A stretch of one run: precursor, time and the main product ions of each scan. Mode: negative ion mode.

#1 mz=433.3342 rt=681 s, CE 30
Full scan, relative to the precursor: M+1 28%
118.968:999 177.804:552 373.311:704 414.834:734

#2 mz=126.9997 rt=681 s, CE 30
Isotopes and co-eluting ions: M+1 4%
79.929:809 80.574:947 90.127:810 91.617:936 91.796:999

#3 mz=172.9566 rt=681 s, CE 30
154.946:999 172.957:193

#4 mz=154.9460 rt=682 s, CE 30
72.992:283 73.028:21 154.946:999

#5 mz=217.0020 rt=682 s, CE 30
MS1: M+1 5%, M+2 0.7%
132.980:54 174.991:999 217.002:762

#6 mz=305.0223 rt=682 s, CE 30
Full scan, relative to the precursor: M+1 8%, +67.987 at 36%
141.015:999 141.051:44

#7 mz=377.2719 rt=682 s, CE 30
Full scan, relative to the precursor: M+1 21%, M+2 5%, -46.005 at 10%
75.449:604 86.183:720 107.856:648 200.726:999

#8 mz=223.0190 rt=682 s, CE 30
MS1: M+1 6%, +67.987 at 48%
99.005:54 141.015:999

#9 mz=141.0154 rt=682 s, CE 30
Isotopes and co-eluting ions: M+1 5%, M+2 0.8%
83.048:999 95.653:996 111.132:863

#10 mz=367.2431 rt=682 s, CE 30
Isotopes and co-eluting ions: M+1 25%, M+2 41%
97.086:42 132.023:49 160.976:74 174.992:204 196.899:295 202.986:999 217.002:667 217.039:95 304.220:94

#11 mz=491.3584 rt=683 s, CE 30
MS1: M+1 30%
79.900:145 142.168:139 162.971:201 176.046:156 176.986:317 202.934:175 391.230:999 409.244:800 431.226:181

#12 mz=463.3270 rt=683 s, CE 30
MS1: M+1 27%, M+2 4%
174.992:94 198.984:80 217.002:999 217.039:146 299.006:96 403.305:212

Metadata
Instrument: Thermo Q Exactive Plus Orbitrap
Run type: pooled QC
Method: CSH, negative mode
Run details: material: Jejunum
Project: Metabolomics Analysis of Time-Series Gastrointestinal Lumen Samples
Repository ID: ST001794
